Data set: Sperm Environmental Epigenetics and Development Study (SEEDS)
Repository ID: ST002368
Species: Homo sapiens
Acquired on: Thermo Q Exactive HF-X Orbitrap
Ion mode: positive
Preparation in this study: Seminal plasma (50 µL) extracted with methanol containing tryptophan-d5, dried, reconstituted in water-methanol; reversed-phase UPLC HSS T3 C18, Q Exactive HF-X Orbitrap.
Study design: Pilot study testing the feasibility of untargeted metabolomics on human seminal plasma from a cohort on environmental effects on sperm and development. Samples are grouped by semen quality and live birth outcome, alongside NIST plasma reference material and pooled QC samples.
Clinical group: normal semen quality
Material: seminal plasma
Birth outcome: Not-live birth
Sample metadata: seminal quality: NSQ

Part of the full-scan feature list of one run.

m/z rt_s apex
101.1074 28 1.2e6
169.1700 28 1.2e6
113.1092 28 1.1e6
181.1260 28 9.2e5
311.1419 29 2.0e7
313.1388 29 9.9e6
265.1365 29 5.8e6
267.1334 29 3.1e6
130.1285 29 2.8e6
158.1233 29 1.2e6
275.2441 29 9.7e5
126.9370 30 2.2e7
240.9171 30 2.1e7
214.9176 30 2.0e7
365.2758 30 2.0e7
106.9633 30 1.9e7
133.9991 30 1.8e7
258.9277 30 1.5e7
256.8946 30 1.4e7
230.9663 30 1.3e7
242.9142 30 1.3e7
128.9338 30 1.2e7
145.0347 30 1.2e7
198.9401 30 1.2e7
166.6365 30 1.1e7
89.9625 30 9.3e6
161.0122 30 9.2e6
124.9739 30 9.0e6
88.9526 30 8.4e6
156.5927 30 8.2e6
260.9247 30 8.2e6
134.0355 30 7.6e6
315.1376 30 7.1e6
238.8841 30 6.9e6
91.0241 30 6.7e6
328.8980 30 6.3e6
203.2275 30 6.3e6
347.2652 30 6.1e6
262.9233 30 5.7e6
214.9887 30 5.5e6
260.8904 30 5.3e6
143.0913 30 5.3e6
159.0503 30 4.8e6
254.9328 30 4.8e6
138.1259 30 4.7e6
163.0452 30 4.2e6
442.8784 30 4.1e6
107.9731 30 4.1e6
286.9584 30 4.0e6
284.9254 30 3.8e6
77.0084 30 3.7e6
330.9310 30 3.7e6
398.9059 30 3.7e6
161.0296 30 3.6e6
346.9084 30 3.6e6
159.6287 30 3.4e6
161.1285 30 3.3e6
109.5969 30 3.1e6
98.9419 30 2.8e6
268.9479 30 2.7e6
329.2546 30 2.7e6
312.9204 30 2.6e6
71.9520 30 2.5e6
176.9708 30 2.4e6
103.9781 30 2.4e6
174.9916 30 2.2e6
302.9360 30 2.1e6
175.5823 30 2.0e6
112.9576 30 2.0e6
177.0245 30 2.0e6
143.9506 30 1.9e6
134.9581 30 1.9e6
189.1234 30 1.7e6
96.9627 30 1.4e6
188.9551 30 1.3e6
138.1077 30 1.2e6
348.9415 30 1.1e6
143.0019 30 1.0e6
143.6101 30 1.0e6
215.2231 30 9.1e5
160.9600 31 1.9e7
162.9915 31 1.9e7
146.9444 31 1.8e7
138.9915 31 1.6e7
165.0245 31 1.3e7
166.9864 31 1.0e7
258.8915 31 7.4e6
308.2180 31 7.3e6
172.9788 31 7.3e6
234.1449 31 7.2e6
244.1292 31 6.2e6
117.5761 31 6.0e6
101.5630 31 5.8e6
167.1286 31 5.4e6
248.9768 31 4.6e6
174.9757 31 4.4e6
250.9387 31 4.2e6
172.9424 31 4.1e6
205.1377 31 3.6e6
176.9745 31 3.1e6
